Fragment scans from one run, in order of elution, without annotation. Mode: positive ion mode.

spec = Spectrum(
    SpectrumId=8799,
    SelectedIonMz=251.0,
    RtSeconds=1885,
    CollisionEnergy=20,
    mz=np.array([197.0, 224.0, 242.0, 251.0]),
    rel=np.array([54, 100, 67, 73])
)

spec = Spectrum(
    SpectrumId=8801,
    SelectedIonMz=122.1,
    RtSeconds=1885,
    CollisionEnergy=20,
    mz=np.array([122.1]),
    rel=np.array([100])
)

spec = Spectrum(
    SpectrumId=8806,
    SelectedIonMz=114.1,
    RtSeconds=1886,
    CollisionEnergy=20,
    mz=np.array([70.1, 114.1]),
    rel=np.array([100, 60])
)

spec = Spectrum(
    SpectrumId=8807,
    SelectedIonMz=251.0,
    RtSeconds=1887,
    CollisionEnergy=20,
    mz=np.array([197.0, 224.0, 242.0, 251.0]),
    rel=np.array([57, 100, 82, 54])
)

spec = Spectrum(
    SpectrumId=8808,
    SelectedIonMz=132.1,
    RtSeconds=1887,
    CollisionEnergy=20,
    mz=np.array([86.1]),
    rel=np.array([100])
)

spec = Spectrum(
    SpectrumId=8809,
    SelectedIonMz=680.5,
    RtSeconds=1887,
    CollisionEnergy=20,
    mz=np.array([607.4, 663.5, 664.5, 665.5]),
    rel=np.array([20, 100, 51, 11])
)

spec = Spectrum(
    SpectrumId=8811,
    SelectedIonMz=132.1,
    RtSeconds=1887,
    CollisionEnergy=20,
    mz=np.array([86.1, 89.1]),
    rel=np.array([100, 21])
)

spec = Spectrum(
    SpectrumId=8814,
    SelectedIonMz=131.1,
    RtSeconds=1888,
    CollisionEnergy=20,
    mz=np.array([86.1]),
    rel=np.array([100])
)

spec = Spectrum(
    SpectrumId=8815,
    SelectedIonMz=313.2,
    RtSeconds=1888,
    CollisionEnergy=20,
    mz=np.array([91.1, 149.0, 311.2]),
    rel=np.array([100, 44, 29])
)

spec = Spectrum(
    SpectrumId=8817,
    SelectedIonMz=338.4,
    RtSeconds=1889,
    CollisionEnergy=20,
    mz=np.array([90.1, 338.4]),
    rel=np.array([69, 100])
)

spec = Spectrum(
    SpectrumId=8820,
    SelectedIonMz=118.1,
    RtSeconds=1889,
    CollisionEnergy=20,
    mz=np.array([70.1, 72.1]),
    rel=np.array([17, 100])
)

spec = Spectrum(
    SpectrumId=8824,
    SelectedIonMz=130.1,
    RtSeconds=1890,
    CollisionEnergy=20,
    mz=np.array([86.1, 89.1]),
    rel=np.array([100, 19])
)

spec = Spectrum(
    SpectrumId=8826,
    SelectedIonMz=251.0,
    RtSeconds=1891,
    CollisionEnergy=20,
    mz=np.array([197.0, 224.0, 242.0, 251.0]),
    rel=np.array([68, 100, 91, 48])
)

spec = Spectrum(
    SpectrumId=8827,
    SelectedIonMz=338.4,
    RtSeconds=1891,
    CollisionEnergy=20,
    mz=np.array([90.1, 338.3]),
    rel=np.array([100, 78])
)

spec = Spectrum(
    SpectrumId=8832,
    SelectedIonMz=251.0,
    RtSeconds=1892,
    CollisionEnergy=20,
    mz=np.array([197.0, 224.0, 242.0, 251.0]),
    rel=np.array([48, 100, 62, 46])
)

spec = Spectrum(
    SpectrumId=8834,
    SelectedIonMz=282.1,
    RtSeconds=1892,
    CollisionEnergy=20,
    mz=np.array([282.1]),
    rel=np.array([100])
)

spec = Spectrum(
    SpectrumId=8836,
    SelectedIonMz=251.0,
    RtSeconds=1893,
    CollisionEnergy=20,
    mz=np.array([197.0, 224.0, 242.0, 251.0]),
    rel=np.array([49, 100, 87, 45])
)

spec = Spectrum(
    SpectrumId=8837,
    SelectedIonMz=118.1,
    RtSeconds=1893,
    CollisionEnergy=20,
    mz=np.array([72.1]),
    rel=np.array([100])
)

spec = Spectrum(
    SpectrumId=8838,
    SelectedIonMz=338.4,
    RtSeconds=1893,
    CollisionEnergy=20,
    mz=np.array([90.1, 338.4]),
    rel=np.array([100, 88])
)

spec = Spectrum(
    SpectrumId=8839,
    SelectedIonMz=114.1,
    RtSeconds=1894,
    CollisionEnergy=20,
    mz=np.array([70.1, 114.1]),
    rel=np.array([100, 87])
)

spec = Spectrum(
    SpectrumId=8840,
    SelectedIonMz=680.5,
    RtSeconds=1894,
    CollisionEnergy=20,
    mz=np.array([607.4, 608.4, 663.5, 664.5, 665.5]),
    rel=np.array([21, 12, 100, 40, 13])
)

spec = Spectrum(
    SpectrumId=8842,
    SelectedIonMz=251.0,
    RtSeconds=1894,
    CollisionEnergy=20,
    mz=np.array([197.0, 224.0, 242.0, 251.0]),
    rel=np.array([60, 100, 95, 46])
)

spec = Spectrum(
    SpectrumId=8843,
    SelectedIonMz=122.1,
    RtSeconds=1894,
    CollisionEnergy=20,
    mz=np.array([122.1]),
    rel=np.array([100])
)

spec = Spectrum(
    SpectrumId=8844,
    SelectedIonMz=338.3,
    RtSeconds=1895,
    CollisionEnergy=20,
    mz=np.array([338.4]),
    rel=np.array([100])
)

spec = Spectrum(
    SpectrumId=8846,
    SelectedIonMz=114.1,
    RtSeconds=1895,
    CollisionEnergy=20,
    mz=np.array([70.1, 114.1]),
    rel=np.array([100, 87])
)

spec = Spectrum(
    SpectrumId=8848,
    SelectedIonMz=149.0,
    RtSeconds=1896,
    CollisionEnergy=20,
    mz=np.array([149.0]),
    rel=np.array([100])
)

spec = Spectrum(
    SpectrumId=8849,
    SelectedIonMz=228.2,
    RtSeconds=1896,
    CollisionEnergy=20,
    mz=np.array([67.1, 81.1, 95.1]),
    rel=np.array([78, 61, 100])
)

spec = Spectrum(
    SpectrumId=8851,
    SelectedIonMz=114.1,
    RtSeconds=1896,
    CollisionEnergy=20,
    mz=np.array([70.1, 114.1]),
    rel=np.array([100, 68])
)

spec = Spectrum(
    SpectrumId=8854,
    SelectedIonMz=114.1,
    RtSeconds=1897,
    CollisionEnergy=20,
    mz=np.array([70.1, 114.1]),
    rel=np.array([94, 100])
)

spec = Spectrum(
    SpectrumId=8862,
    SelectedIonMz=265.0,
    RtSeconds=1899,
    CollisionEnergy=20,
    mz=np.array([224.0, 242.0, 251.0, 252.0]),
    rel=np.array([64, 44, 100, 33])
)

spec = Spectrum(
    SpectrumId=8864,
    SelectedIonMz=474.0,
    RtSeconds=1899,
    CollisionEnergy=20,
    mz=np.array([465.0, 474.0]),
    rel=np.array([76, 100])
)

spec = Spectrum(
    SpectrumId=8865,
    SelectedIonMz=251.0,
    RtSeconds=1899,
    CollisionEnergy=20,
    mz=np.array([197.0, 224.0, 242.0, 251.0]),
    rel=np.array([58, 100, 93, 88])
)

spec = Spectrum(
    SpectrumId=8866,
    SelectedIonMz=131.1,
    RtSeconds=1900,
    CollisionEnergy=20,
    mz=np.array([86.1]),
    rel=np.array([100])
)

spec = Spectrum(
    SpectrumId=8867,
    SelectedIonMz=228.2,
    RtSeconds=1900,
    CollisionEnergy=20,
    mz=np.array([67.1, 81.1, 83.1, 95.1, 109.1]),
    rel=np.array([58, 71, 49, 100, 45])
)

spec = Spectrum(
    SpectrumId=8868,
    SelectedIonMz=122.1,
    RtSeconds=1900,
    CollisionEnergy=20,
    mz=np.array([122.1]),
    rel=np.array([100])
)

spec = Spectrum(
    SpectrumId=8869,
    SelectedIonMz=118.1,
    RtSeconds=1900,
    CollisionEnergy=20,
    mz=np.array([72.1]),
    rel=np.array([100])
)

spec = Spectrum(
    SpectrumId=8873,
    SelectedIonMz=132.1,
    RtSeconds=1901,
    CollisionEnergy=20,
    mz=np.array([86.1]),
    rel=np.array([100])
)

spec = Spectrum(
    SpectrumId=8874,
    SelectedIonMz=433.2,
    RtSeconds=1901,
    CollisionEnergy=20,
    mz=np.array([119.1, 135.1, 415.2, 416.2]),
    rel=np.array([100, 56, 39, 16])
)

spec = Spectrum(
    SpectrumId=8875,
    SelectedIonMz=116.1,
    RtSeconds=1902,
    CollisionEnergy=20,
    mz=np.array([70.1, 72.1]),
    rel=np.array([32, 100])
)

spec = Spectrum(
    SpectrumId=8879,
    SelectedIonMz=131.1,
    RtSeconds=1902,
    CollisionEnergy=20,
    mz=np.array([86.1, 131.1]),
    rel=np.array([100, 22])
)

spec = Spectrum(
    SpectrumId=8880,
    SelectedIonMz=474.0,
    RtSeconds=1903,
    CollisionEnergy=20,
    mz=np.array([465.0, 474.0]),
    rel=np.array([65, 100])
)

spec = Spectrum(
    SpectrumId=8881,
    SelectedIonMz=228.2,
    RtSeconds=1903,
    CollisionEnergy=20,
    mz=np.array([67.1, 81.1, 95.1, 109.1]),
    rel=np.array([46, 48, 100, 65])
)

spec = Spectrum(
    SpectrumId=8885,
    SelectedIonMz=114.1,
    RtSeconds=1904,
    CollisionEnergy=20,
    mz=np.array([70.1, 114.1]),
    rel=np.array([100, 68])
)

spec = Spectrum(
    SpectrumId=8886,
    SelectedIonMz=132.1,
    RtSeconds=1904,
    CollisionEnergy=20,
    mz=np.array([86.1]),
    rel=np.array([100])
)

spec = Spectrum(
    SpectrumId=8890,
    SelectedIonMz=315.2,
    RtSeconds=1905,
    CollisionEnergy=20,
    mz=np.array([91.1]),
    rel=np.array([100])
)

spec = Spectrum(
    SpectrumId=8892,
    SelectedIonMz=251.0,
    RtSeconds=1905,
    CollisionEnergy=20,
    mz=np.array([197.0, 224.0, 242.0, 251.0]),
    rel=np.array([53, 100, 79, 62])
)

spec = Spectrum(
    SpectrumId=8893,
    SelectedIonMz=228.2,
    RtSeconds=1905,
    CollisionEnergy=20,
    mz=np.array([95.1, 109.1]),
    rel=np.array([100, 38])
)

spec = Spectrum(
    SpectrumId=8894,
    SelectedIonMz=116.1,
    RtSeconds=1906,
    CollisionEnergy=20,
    mz=np.array([70.1, 72.1]),
    rel=np.array([27, 100])
)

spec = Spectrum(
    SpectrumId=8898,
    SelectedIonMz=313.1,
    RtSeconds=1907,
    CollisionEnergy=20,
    mz=np.array([91.1, 311.2]),
    rel=np.array([100, 41])
)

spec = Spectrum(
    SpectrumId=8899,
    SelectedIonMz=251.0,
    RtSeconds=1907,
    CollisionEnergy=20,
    mz=np.array([197.0, 224.0, 242.0, 251.0]),
    rel=np.array([52, 100, 78, 36])
)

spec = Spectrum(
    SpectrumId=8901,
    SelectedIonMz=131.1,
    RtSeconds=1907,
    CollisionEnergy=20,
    mz=np.array([86.1]),
    rel=np.array([100])
)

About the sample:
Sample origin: Homo sapiens
Acquired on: Bruker Impact II QqTOF
Study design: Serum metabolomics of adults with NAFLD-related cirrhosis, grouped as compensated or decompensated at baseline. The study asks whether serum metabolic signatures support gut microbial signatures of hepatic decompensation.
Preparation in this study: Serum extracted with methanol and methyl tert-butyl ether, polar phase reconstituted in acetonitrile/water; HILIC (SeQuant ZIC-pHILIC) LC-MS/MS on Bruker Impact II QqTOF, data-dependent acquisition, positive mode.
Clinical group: compensated NAFLD-related cirrhosis
Material: serum
Method: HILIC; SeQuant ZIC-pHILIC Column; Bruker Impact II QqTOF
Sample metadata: chromatography: HILIC; SeQuant ZIC-pHILIC Column
Data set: Cirrhosis-related metabolomics study
Accession: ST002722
